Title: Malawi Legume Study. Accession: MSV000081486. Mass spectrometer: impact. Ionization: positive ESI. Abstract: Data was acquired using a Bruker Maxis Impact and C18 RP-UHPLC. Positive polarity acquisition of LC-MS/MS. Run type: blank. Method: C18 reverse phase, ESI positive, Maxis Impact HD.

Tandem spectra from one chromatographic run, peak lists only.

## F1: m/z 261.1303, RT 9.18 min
Ion m/z | RelativeIntensity
90.9761 | 30
91.9764 | 7
131.9438 | 9
138.1075 | 11
148.0885 | 6
162.9099 | 5
167.1024 | 6
204.1126 | 7
245.1395 | 9
261.1315 | 100

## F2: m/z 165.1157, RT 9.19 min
Ion m/z | RelativeIntensity
84.0468 | 6
84.9578 | 5
97.0747 | 4
107.0589 | 9
123.0794 | 5
124.0867 | 100
125.0689 | 11
125.0914 | 8
126.0936 | 5
137.1034 | 5
138.1019 | 5
148.0846 | 45
149.0699 | 8
149.1066 | 3

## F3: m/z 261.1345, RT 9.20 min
Ion m/z | RelativeIntensity
80.9482 | 8
121.0611 | 7
134.0957 | 7
134.9980 | 11
148.0299 | 7
193.1384 | 9
201.0448 | 8
218.1054 | 8
228.9376 | 11
232.8985 | 6
261.1323 | 100

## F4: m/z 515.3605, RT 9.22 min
Ion m/z | RelativeIntensity
235.1329 | 7
256.2653 | 5
263.9592 | 13
288.9138 | 5
309.8149 | 5
313.0096 | 6
344.9726 | 6
371.3462 | 10
379.0062 | 6
399.9629 | 6
423.2370 | 6
469.3288 | 8
512.3934 | 7
515.3538 | 100

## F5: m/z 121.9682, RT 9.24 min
Ion m/z | RelativeIntensity
120.9901 | 12
121.0776 | 12
121.9285 | 14
121.9641 | 100
122.0957 | 99

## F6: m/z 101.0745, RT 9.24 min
Ion m/z | RelativeIntensity
83.0857 | 100
84.0814 | 33

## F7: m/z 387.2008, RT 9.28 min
Ion m/z | RelativeIntensity
80.9469 | 17
100.1156 | 10
104.9963 | 10
120.0798 | 9
137.0060 | 10
150.9953 | 20
191.0119 | 10
304.8562 | 14
341.2019 | 19
342.2005 | 11
385.1865 | 18
385.2568 | 49
385.2895 | 28
387.1955 | 100

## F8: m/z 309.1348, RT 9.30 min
Ion m/z | RelativeIntensity
87.1135 | 12
100.9498 | 8
124.0879 | 7
138.0831 | 7
160.1123 | 8
169.0324 | 8
195.9400 | 10
242.9259 | 12
249.1225 | 8
251.1211 | 8
254.1200 | 10
270.2880 | 10
307.1518 | 9
309.1331 | 100

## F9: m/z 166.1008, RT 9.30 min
Ion m/z | RelativeIntensity
81.0396 | 2
83.0569 | 4
124.0868 | 93
125.0759 | 9
126.0863 | 2
148.0870 | 6
166.0990 | 100

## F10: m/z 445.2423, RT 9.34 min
Ion m/z | RelativeIntensity
90.9766 | 10
116.0017 | 15
184.8882 | 14
195.9700 | 18
205.0960 | 12
256.1364 | 12
263.9554 | 22
319.1706 | 10
330.7205 | 13
331.9401 | 11
341.0556 | 12
400.2429 | 14
443.3373 | 85
445.2428 | 100

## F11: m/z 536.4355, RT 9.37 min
Ion m/z | RelativeIntensity
114.9135 | 17
119.0857 | 23
143.0880 | 17
153.1065 | 12
174.1408 | 14
188.1574 | 22
267.1217 | 12
282.2813 | 50
331.9426 | 13
399.3149 | 15
444.3757 | 44
521.4304 | 13
533.3946 | 17
536.4429 | 100

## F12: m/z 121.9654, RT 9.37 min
Ion m/z | RelativeIntensity
82.0649 | 11
121.9675 | 100

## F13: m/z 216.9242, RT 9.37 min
Ion m/z | RelativeIntensity
80.9477 | 38
82.9477 | 44
90.9771 | 100
100.1143 | 47
136.0991 | 42
148.0056 | 31
148.0849 | 35
150.1028 | 36
157.0708 | 80
176.1062 | 49
177.1074 | 29
186.0930 | 35

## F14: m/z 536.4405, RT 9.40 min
Ion m/z | RelativeIntensity
130.0751 | 12
133.1005 | 10
145.1038 | 11
198.1366 | 14
215.1850 | 11
235.9674 | 11
237.1680 | 10
282.2789 | 24
307.2260 | 11
430.3636 | 15
444.3814 | 71
445.3733 | 13
534.3479 | 14
536.4365 | 100

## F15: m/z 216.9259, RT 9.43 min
Ion m/z | RelativeIntensity
80.9468 | 100
90.9754 | 24
95.0589 | 14
122.0444 | 17
133.0734 | 12
136.0861 | 12
141.0316 | 11
143.0966 | 12
147.9992 | 14
149.0847 | 15
175.1147 | 11
198.1055 | 11

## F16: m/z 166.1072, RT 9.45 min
Ion m/z | RelativeIntensity
81.0388 | 3
84.0445 | 15
97.0743 | 2
102.9699 | 3
107.0595 | 3
111.0918 | 2
123.0683 | 3
123.0910 | 10
124.0872 | 100
125.0475 | 4
125.0872 | 5
148.0579 | 3
148.0838 | 12
149.1123 | 3

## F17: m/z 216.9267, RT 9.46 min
Ion m/z | RelativeIntensity
80.9461 | 100
82.9403 | 21
132.9898 | 19
153.0966 | 24
158.9636 | 19
163.1218 | 22
171.9906 | 15
177.0945 | 19
215.1096 | 17

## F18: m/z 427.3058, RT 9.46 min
Ion m/z | RelativeIntensity
90.9757 | 76
123.0384 | 10
148.0058 | 8
158.9668 | 16
208.8705 | 8
226.9534 | 39
233.0279 | 14
247.0664 | 9
288.9160 | 9
291.0018 | 10
367.9205 | 8
425.2273 | 11
425.3134 | 12
427.3023 | 100

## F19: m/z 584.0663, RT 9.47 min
Ion m/z | RelativeIntensity
81.0297 | 13
157.1236 | 13
195.9716 | 14
233.0306 | 11
235.9724 | 10
252.8846 | 14
263.9532 | 29
331.9440 | 18
399.9341 | 18
408.0801 | 9
494.9007 | 26
582.3080 | 13
582.3659 | 100
584.0726 | 65

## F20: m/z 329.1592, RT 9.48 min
Ion m/z | RelativeIntensity
90.9739 | 24
124.0859 | 18
128.9545 | 10
133.1053 | 10
158.9723 | 10
165.1193 | 11
183.0702 | 17
191.0150 | 12
192.0759 | 10
207.1260 | 12
208.1099 | 10
285.1491 | 12
327.1795 | 14
329.1560 | 100

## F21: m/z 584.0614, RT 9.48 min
Ion m/z | RelativeIntensity
190.9322 | 17
195.9709 | 27
213.9837 | 19
226.9555 | 19
235.1645 | 22
263.9629 | 42
331.9488 | 57
338.1136 | 17
399.9297 | 17
467.9076 | 24
468.9346 | 18
581.2714 | 18
582.3156 | 25
582.3699 | 100

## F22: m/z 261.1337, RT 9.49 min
Ion m/z | RelativeIntensity
90.9604 | 5
90.9790 | 13
125.0839 | 7
155.0878 | 6
180.9924 | 5
192.0967 | 13
195.9677 | 9
201.0976 | 6
202.1324 | 5
206.1192 | 6
245.1521 | 5
259.1423 | 9
261.1306 | 100

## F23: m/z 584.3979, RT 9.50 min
Ion m/z | RelativeIntensity
193.2001 | 10
195.9714 | 20
217.0925 | 10
226.9522 | 16
250.9678 | 10
313.1569 | 14
331.9479 | 14
368.9478 | 11
399.9383 | 11
494.9001 | 20
582.2943 | 17
582.3759 | 96
582.8686 | 50
584.3989 | 100

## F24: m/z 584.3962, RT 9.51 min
Ion m/z | RelativeIntensity
157.1241 | 20
177.1194 | 14
188.9082 | 8
206.1361 | 9
216.9220 | 9
235.1681 | 16
263.9571 | 21
337.1031 | 9
368.9435 | 10
386.9567 | 9
494.9028 | 13
582.3774 | 41
582.8687 | 18
584.3943 | 100

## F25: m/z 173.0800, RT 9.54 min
Ion m/z | RelativeIntensity
115.0859 | 7
119.0658 | 9
130.0429 | 6
130.0584 | 13
131.0739 | 8
132.0643 | 6
156.0815 | 5
173.0805 | 100

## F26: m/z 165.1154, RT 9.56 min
Ion m/z | RelativeIntensity
84.0440 | 2
91.1286 | 3
107.0594 | 5
118.9694 | 2
123.0577 | 2
124.0872 | 100
125.0421 | 3
125.0591 | 2
134.0959 | 2
147.0909 | 3
148.0815 | 10
161.8720 | 3
163.1051 | 3
165.1129 | 61

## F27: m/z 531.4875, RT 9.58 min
Ion m/z | RelativeIntensity
90.9741 | 11
112.1082 | 5
158.9642 | 7
191.0176 | 10
226.9534 | 60
235.9614 | 6
315.9604 | 5
337.8434 | 5
371.0137 | 5
403.8707 | 5
433.1802 | 5
529.2144 | 4
529.3786 | 9
531.4847 | 100

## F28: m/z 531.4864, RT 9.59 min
Ion m/z | RelativeIntensity
80.9491 | 2
90.9758 | 10
123.1587 | 2
158.9635 | 8
191.0192 | 3
195.9701 | 2
213.9809 | 2
216.9242 | 3
226.9521 | 29
227.9591 | 3
298.9740 | 2
343.2552 | 2
483.8926 | 2
531.4860 | 100

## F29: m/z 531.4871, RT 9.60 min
Ion m/z | RelativeIntensity
90.9742 | 3
133.0884 | 1
142.0743 | 1
147.0128 | 1
148.0126 | 1
159.1126 | 1
184.8921 | 3
190.0163 | 1
195.9662 | 2
200.9583 | 1
226.9521 | 10
436.9474 | 2
529.4031 | 1
531.4860 | 100

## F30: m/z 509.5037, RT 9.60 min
Ion m/z | RelativeIntensity
115.0737 | 11
175.9597 | 11
254.2469 | 61
255.2525 | 11
271.2825 | 31
281.2909 | 16
282.2810 | 100
283.1686 | 12
283.2828 | 34
301.0142 | 10
310.3222 | 10
465.3968 | 10
507.2490 | 13
509.5100 | 79

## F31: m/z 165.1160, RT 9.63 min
Ion m/z | RelativeIntensity
81.0429 | 5
83.0606 | 5
84.0422 | 14
95.0584 | 5
106.0641 | 4
107.0586 | 3
123.0914 | 14
124.0520 | 4
124.0869 | 100
125.0731 | 8
134.9550 | 4
147.0955 | 5
148.0878 | 35
165.1129 | 24

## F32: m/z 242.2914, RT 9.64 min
Ion m/z | RelativeIntensity
87.9750 | 36
90.9761 | 40
103.9348 | 43
107.9647 | 100
124.0848 | 43
125.9822 | 51
152.9652 | 28
158.9636 | 45
175.9541 | 36
182.8883 | 36
184.9769 | 34
195.9656 | 60
219.0154 | 46
224.0826 | 30

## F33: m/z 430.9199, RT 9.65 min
Ion m/z | RelativeIntensity
90.9753 | 10
133.0925 | 8
147.0539 | 7
158.9647 | 29
225.9720 | 7
226.9523 | 100
251.9282 | 7
258.0092 | 7
329.2995 | 8
390.9818 | 7
411.0048 | 7
428.1657 | 8
428.3079 | 10
429.2815 | 32

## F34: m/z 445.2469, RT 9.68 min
Ion m/z | RelativeIntensity
152.9684 | 6
158.9674 | 7
184.8899 | 11
195.9775 | 9
226.9504 | 7
242.9294 | 8
263.9655 | 13
331.9411 | 14
381.1024 | 8
410.1559 | 8
443.2261 | 18
443.2975 | 6
443.3360 | 39
445.2416 | 100

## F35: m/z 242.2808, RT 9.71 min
Ion m/z | RelativeIntensity
80.9462 | 49
85.0897 | 69
87.9762 | 85
90.9748 | 100
117.0648 | 74
159.0619 | 41
160.0769 | 51
173.9897 | 54
195.9314 | 41
195.9708 | 59

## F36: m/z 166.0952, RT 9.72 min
Ion m/z | RelativeIntensity
81.0425 | 2
84.0439 | 3
107.0579 | 6
120.0571 | 2
124.0870 | 100
125.0745 | 10
125.0906 | 9
126.0859 | 5
148.0886 | 3
149.0962 | 4
151.0079 | 4
166.0985 | 100

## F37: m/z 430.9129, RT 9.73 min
Ion m/z | RelativeIntensity
90.9362 | 10
90.9765 | 26
133.0853 | 8
158.9627 | 43
216.9256 | 10
226.9530 | 100
293.1361 | 8
298.9724 | 10
318.9559 | 9
375.2578 | 9
428.3036 | 16
428.7780 | 10
429.2854 | 29
429.3123 | 41

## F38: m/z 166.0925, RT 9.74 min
Ion m/z | RelativeIntensity
81.0414 | 4
83.0604 | 3
84.0437 | 3
121.0772 | 2
123.0771 | 2
123.0948 | 3
124.0871 | 100
125.0461 | 3
125.0723 | 20
148.0903 | 6
149.8905 | 3
150.0687 | 3
150.0947 | 4

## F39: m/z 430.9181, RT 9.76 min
Ion m/z | RelativeIntensity
90.9759 | 38
99.8868 | 9
123.0392 | 10
156.0127 | 6
158.9229 | 7
158.9622 | 23
162.9940 | 9
191.0154 | 6
208.8931 | 6
226.9531 | 100
248.9704 | 7
386.9504 | 7
428.3051 | 11
429.2865 | 44

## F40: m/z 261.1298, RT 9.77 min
Ion m/z | RelativeIntensity
85.0396 | 8
90.9769 | 26
126.0262 | 27
134.9975 | 7
144.0668 | 11
162.0916 | 7
175.1243 | 13
189.0925 | 5
191.9819 | 8
201.0294 | 6
202.1286 | 9
218.0972 | 9
245.0042 | 5
261.1283 | 100

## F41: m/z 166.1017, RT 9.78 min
Ion m/z | RelativeIntensity
81.0393 | 3
84.0423 | 2
84.9586 | 1
107.0608 | 2
121.9919 | 1
123.0927 | 3
124.0871 | 56
125.0738 | 7
125.0815 | 6
149.0870 | 4
166.0983 | 100

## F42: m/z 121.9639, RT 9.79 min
Ion m/z | RelativeIntensity
79.0512 | 10
120.0790 | 12
121.9658 | 100

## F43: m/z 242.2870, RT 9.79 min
Ion m/z | RelativeIntensity
87.9781 | 4
90.9736 | 3
107.9638 | 9
158.0350 | 5
195.9687 | 4
204.9970 | 4
205.1091 | 4
226.1336 | 4
242.2849 | 100

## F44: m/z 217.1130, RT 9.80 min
Ion m/z | RelativeIntensity
80.9475 | 100
82.9433 | 16
90.9772 | 46
121.0768 | 7
136.0724 | 12
149.9861 | 13
150.9302 | 19
159.0682 | 11
159.0870 | 7
174.1069 | 9
176.0474 | 8
198.9728 | 8

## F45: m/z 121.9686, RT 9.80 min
Ion m/z | RelativeIntensity
113.2596 | 7
121.9667 | 100

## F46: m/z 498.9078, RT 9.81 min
Ion m/z | RelativeIntensity
87.0481 | 11
90.9756 | 13
158.9651 | 30
175.0970 | 10
204.9800 | 10
226.9536 | 100
253.1380 | 11
295.8965 | 11
359.7428 | 11
362.9219 | 24
388.8681 | 10
431.8562 | 11
437.0461 | 11
497.2719 | 10

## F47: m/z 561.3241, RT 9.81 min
Ion m/z | RelativeIntensity
81.0284 | 7
90.9762 | 14
163.0729 | 8
173.0855 | 8
269.1346 | 7
282.2770 | 15
338.3980 | 8
367.1378 | 9
428.2002 | 8
457.0067 | 7
558.2471 | 11
559.3843 | 82
559.5191 | 40
561.3276 | 100

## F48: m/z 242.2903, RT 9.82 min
Ion m/z | RelativeIntensity
85.0995 | 38
87.9735 | 36
90.9596 | 53
90.9753 | 49
107.9513 | 38
107.9662 | 36
148.9967 | 73
162.1052 | 56
173.9889 | 53
174.9626 | 71
195.9697 | 100
213.9766 | 87

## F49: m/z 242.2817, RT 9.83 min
Ion m/z | RelativeIntensity
84.0383 | 6
85.1040 | 12
90.9721 | 6
107.9688 | 6
137.0580 | 6
142.1483 | 5
146.0825 | 7
158.0073 | 8
158.9660 | 10
184.8789 | 5
195.9747 | 14
214.9369 | 5
223.0707 | 5
242.2833 | 100

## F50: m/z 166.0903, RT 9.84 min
Ion m/z | RelativeIntensity
81.0424 | 3
82.0265 | 2
82.0709 | 2
83.0557 | 4
84.0452 | 8
121.0754 | 4
124.0870 | 100
125.0859 | 5
125.9864 | 3
148.0862 | 6
149.0835 | 4

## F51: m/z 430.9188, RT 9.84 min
Ion m/z | RelativeIntensity
90.9756 | 28
141.9731 | 9
158.9637 | 52
180.9545 | 7
197.0130 | 8
226.9503 | 100
227.9495 | 11
233.0278 | 12
295.9000 | 10
315.9594 | 9
379.3337 | 9
428.2443 | 8
429.0707 | 7
429.2828 | 86

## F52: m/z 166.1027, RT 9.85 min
Ion m/z | RelativeIntensity
82.0267 | 1
107.0599 | 5
108.0052 | 2
111.0830 | 2
118.9898 | 2
124.0878 | 57
125.0866 | 8
148.0881 | 6
166.0988 | 100

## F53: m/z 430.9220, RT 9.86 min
Ion m/z | RelativeIntensity
90.9752 | 35
139.0741 | 6
141.1700 | 6
158.9645 | 36
162.9994 | 7
164.0796 | 8
183.0605 | 6
221.0276 | 8
226.9525 | 100
252.8836 | 7
269.0474 | 6
373.2809 | 8
428.3106 | 34
429.2833 | 56

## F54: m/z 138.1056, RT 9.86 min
Ion m/z | RelativeIntensity
81.0682 | 6
93.0448 | 7
138.1024 | 100

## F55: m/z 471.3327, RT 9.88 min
Ion m/z | RelativeIntensity
170.0275 | 9
184.8910 | 10
188.0392 | 9
191.0217 | 14
200.9553 | 10
216.0040 | 9
233.0251 | 22
234.0237 | 12
401.2779 | 9
432.0143 | 11
452.3790 | 9
468.3145 | 14
469.2929 | 14
471.3340 | 100

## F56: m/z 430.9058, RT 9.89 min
Ion m/z | RelativeIntensity
90.9764 | 46
95.0859 | 6
158.9659 | 35
223.0874 | 7
226.9515 | 100
294.9369 | 14
298.9661 | 7
300.9726 | 8
340.9451 | 7
370.2260 | 9
428.3044 | 17
429.2294 | 15
429.2782 | 46
429.3106 | 20

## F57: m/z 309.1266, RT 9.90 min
Ion m/z | RelativeIntensity
90.9768 | 12
107.9664 | 4
144.9824 | 5
169.0323 | 4
172.9495 | 4
173.0142 | 6
179.1007 | 4
195.9690 | 5
208.0568 | 4
222.1097 | 6
226.9504 | 4
307.1531 | 12
307.1936 | 8
309.1304 | 100

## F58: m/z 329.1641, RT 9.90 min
Ion m/z | RelativeIntensity
90.9768 | 100
158.9704 | 37
162.9985 | 20
172.9886 | 20
191.0160 | 24
192.0227 | 21
203.0598 | 22
207.1238 | 25
214.9756 | 23
283.1573 | 35
287.1226 | 21
289.1687 | 29
311.3117 | 26
327.1397 | 25

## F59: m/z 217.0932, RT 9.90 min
Ion m/z | RelativeIntensity
80.9485 | 100
82.9412 | 19
90.9778 | 14
133.0754 | 19
147.9859 | 17
148.0078 | 44
149.0864 | 20
149.8953 | 26
163.1044 | 18
175.1093 | 43
175.1281 | 23
177.1147 | 15
188.0884 | 19
202.1007 | 18

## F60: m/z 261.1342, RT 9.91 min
Ion m/z | RelativeIntensity
90.9735 | 8
126.0289 | 18
128.0720 | 5
146.0946 | 5
161.0948 | 4
182.9793 | 4
187.1033 | 4
191.0625 | 6
192.0231 | 7
203.1516 | 5
217.0254 | 5
218.1879 | 4
251.9047 | 4
261.1324 | 100

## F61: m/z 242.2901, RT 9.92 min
Ion m/z | RelativeIntensity
85.0999 | 100
87.9754 | 66
90.9761 | 68
107.9664 | 75
142.0778 | 77
162.9935 | 55
171.0787 | 45
174.0589 | 64
174.9374 | 45
187.1007 | 64
189.0835 | 57
197.1161 | 82
202.0936 | 64
209.0868 | 43

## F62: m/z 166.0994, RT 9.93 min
Ion m/z | RelativeIntensity
82.0246 | 2
83.0490 | 2
83.0591 | 2
84.0424 | 2
84.9552 | 2
107.0586 | 4
123.0887 | 3
124.0869 | 84
125.0684 | 2
125.0869 | 12
126.0758 | 3
148.0882 | 8
151.0930 | 2
166.0977 | 100

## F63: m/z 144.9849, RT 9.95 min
Ion m/z | RelativeIntensity
121.9257 | 2
121.9659 | 100
123.9620 | 8
131.9617 | 12
144.9812 | 15

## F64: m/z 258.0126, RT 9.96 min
Ion m/z | RelativeIntensity
87.9757 | 18
88.0704 | 8
90.9761 | 100
104.0068 | 17
105.0028 | 27
122.9823 | 9
147.9400 | 10
155.9676 | 8
172.0003 | 8
185.1128 | 10
188.9262 | 7
190.0211 | 47
190.9681 | 11
191.0226 | 17

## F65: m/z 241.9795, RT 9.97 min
Ion m/z | RelativeIntensity
90.9735 | 42
106.9282 | 30
106.9475 | 29
107.9660 | 100
142.1477 | 24
166.0576 | 23
175.0319 | 49
185.0903 | 25
213.9846 | 25
228.1608 | 21

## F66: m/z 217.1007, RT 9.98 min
Ion m/z | RelativeIntensity
80.9459 | 4
90.9761 | 7
131.0601 | 2
147.0879 | 3
147.9731 | 3
157.0235 | 4
159.0873 | 3
162.1028 | 2
172.0844 | 5
174.0551 | 4
201.0497 | 4
217.1045 | 100

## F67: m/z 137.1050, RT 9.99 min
Ion m/z | RelativeIntensity
97.0753 | 9
117.0710 | 6
119.0620 | 4
137.1078 | 100

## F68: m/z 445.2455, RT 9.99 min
Ion m/z | RelativeIntensity
80.9510 | 24
87.0421 | 17
91.9789 | 28
121.0613 | 18
123.0965 | 23
219.8481 | 20
226.7993 | 17
226.9499 | 59
263.9565 | 31
273.1731 | 19
316.9603 | 19
399.2445 | 26
443.2364 | 21
443.3273 | 100

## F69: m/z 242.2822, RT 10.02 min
Ion m/z | RelativeIntensity
87.9775 | 4
90.9746 | 8
132.0711 | 5
141.1045 | 4
144.0785 | 4
161.0954 | 4
169.1611 | 4
171.0877 | 4
172.9782 | 5
195.9702 | 11
199.1224 | 4
226.1582 | 3
231.9941 | 4
242.2847 | 100

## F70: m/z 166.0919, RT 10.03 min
Ion m/z | RelativeIntensity
83.0592 | 2
84.0435 | 6
85.9662 | 3
112.0505 | 2
120.0817 | 2
124.0462 | 3
124.0655 | 2
124.0869 | 100
125.0660 | 4
125.0832 | 4
148.0857 | 6

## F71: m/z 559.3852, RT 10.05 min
Ion m/z | RelativeIntensity
87.0416 | 17
88.0482 | 10
158.9643 | 12
195.1006 | 11
216.9217 | 16
226.9530 | 32
252.1929 | 11
293.1307 | 10
295.9071 | 15
358.8259 | 10
385.2238 | 10
515.3045 | 11
557.4954 | 25
559.3787 | 100

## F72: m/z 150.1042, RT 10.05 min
Ion m/z | RelativeIntensity
82.0655 | 8
82.9455 | 6
97.0683 | 7
110.0832 | 5
122.0694 | 5
123.0920 | 5
133.0747 | 5
134.0688 | 10
150.1021 | 100

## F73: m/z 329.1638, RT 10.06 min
Ion m/z | RelativeIntensity
87.9740 | 17
90.9761 | 100
124.0854 | 14
149.0630 | 14
158.9627 | 14
163.0392 | 18
165.1150 | 18
174.9909 | 11
175.8773 | 12
190.9670 | 11
191.0341 | 12
197.0799 | 17
254.1492 | 11
286.9877 | 14

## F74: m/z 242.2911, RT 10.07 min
Ion m/z | RelativeIntensity
107.9663 | 100
108.9663 | 65
116.0471 | 60
134.0747 | 53
173.9917 | 50
198.9531 | 40
200.0944 | 80
201.1107 | 53
225.1105 | 48
240.1049 | 73

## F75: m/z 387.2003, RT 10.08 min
Ion m/z | RelativeIntensity
104.0120 | 6
106.9637 | 6
168.0387 | 12
169.0275 | 6
173.9861 | 5
190.0138 | 8
197.1137 | 7
216.9222 | 10
269.2204 | 6
328.1074 | 5
341.1801 | 9
342.1997 | 6
385.2606 | 34
387.1992 | 100

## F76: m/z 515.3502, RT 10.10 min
Ion m/z | RelativeIntensity
117.0811 | 9
191.0113 | 12
195.9662 | 22
219.0500 | 8
226.9495 | 9
245.0872 | 9
253.9335 | 9
307.2121 | 11
309.1369 | 8
323.1489 | 10
399.9422 | 8
486.8926 | 10
513.3344 | 9
515.3546 | 100

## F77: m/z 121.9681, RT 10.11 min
Ion m/z | RelativeIntensity
105.0646 | 10
121.9648 | 100

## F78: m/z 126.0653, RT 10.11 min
Ion m/z | RelativeIntensity
83.0624 | 11
84.0427 | 9
84.0701 | 7
85.0773 | 10
96.0657 | 7
124.0872 | 14
126.0669 | 100

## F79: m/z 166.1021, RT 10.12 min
Ion m/z | RelativeIntensity
83.0615 | 4
84.0419 | 4
84.0601 | 3
107.0605 | 5
124.0874 | 100
125.0704 | 8
125.0858 | 5
126.1051 | 3
132.0843 | 2
134.0814 | 2
141.0625 | 2
148.0864 | 3
149.1119 | 2

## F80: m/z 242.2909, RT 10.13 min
Ion m/z | RelativeIntensity
85.1062 | 46
90.9783 | 54
99.1160 | 100
107.9656 | 26
152.9635 | 28
160.0833 | 26
173.9845 | 35
175.0395 | 25
183.0944 | 41
195.9627 | 51
196.9671 | 29
199.1059 | 26
201.1244 | 28
204.1149 | 46

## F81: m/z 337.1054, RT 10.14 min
Ion m/z | RelativeIntensity
93.0695 | 2
151.0150 | 2
152.0026 | 4
158.0183 | 3
169.0348 | 3
183.0631 | 2
213.1217 | 2
249.1874 | 3
251.0918 | 3
269.0867 | 3
277.2804 | 3
319.1217 | 3
335.1730 | 5
337.1038 | 100

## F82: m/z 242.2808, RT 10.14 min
Ion m/z | RelativeIntensity
90.9773 | 18
91.9839 | 7
102.0732 | 4
107.9674 | 5
121.0778 | 7
134.0960 | 5
159.1167 | 5
174.9062 | 5
175.1272 | 6
193.9912 | 4
195.9727 | 5
201.0923 | 7
226.1360 | 5
242.2841 | 100

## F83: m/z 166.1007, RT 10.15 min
Ion m/z | RelativeIntensity
83.0618 | 2
85.0427 | 2
123.0741 | 2
124.0873 | 99
125.0737 | 14
126.0778 | 3
138.0988 | 2
149.0764 | 3
166.0984 | 100

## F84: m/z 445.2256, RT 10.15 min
Ion m/z | RelativeIntensity
90.9788 | 25
158.9662 | 20
170.0325 | 21
184.8857 | 25
195.9729 | 42
226.9585 | 22
243.9575 | 19
263.9592 | 39
311.1331 | 25
399.2396 | 42
443.1362 | 21
443.2479 | 32
443.2933 | 32
443.3386 | 100

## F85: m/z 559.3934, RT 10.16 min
Ion m/z | RelativeIntensity
101.0664 | 44
147.0184 | 52
221.1502 | 74
226.9529 | 100
235.1734 | 49
295.8951 | 50
325.1758 | 49
344.9725 | 52
352.9067 | 53
362.9400 | 45
407.8606 | 45
423.1626 | 45
557.3841 | 56
557.4915 | 49

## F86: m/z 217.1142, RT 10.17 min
Ion m/z | RelativeIntensity
80.9481 | 100
90.9786 | 42
101.0701 | 27
134.0752 | 25
136.0446 | 35
148.9316 | 23
160.0936 | 25
162.0996 | 26
180.1395 | 31

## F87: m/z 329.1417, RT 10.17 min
Ion m/z | RelativeIntensity
90.9780 | 100
91.9816 | 24
123.0406 | 18
124.0907 | 28
148.0880 | 20
148.9163 | 23
158.9655 | 55
193.0802 | 18
195.9670 | 30
207.1288 | 91
248.0918 | 30
263.9630 | 26
283.1480 | 27
312.2918 | 20

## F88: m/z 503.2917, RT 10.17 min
Ion m/z | RelativeIntensity
101.0706 | 54
147.0133 | 67
162.9961 | 43
175.0435 | 60
216.9320 | 56
226.9604 | 40
233.0283 | 49
283.9981 | 54
286.1424 | 47
294.1656 | 49
298.9695 | 67
501.2121 | 67
501.3211 | 100
501.3722 | 99

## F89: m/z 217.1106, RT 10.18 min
Ion m/z | RelativeIntensity
80.9487 | 100
82.9436 | 47
87.9756 | 87
113.1067 | 51
147.0691 | 72
148.0058 | 55
157.0901 | 51
162.0656 | 66
162.1017 | 45
173.9860 | 66
175.1026 | 47
176.0865 | 66
200.0822 | 66
201.1351 | 47

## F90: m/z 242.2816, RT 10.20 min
Ion m/z | RelativeIntensity
99.1079 | 47
106.9497 | 39
107.9660 | 100
142.1249 | 49
157.1377 | 94
158.9675 | 31
162.1030 | 59
175.0001 | 35
176.0313 | 45
195.9676 | 80
201.1003 | 33
213.9483 | 45
226.2227 | 43
239.1335 | 51

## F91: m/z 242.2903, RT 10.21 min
Ion m/z | RelativeIntensity
85.1006 | 45
86.1010 | 47
87.9760 | 100
106.9506 | 53
107.9663 | 96
124.0988 | 45
158.0404 | 55
173.9921 | 55
191.9982 | 51
195.9431 | 45
197.9921 | 55
200.0870 | 47
200.1153 | 49
213.9811 | 65
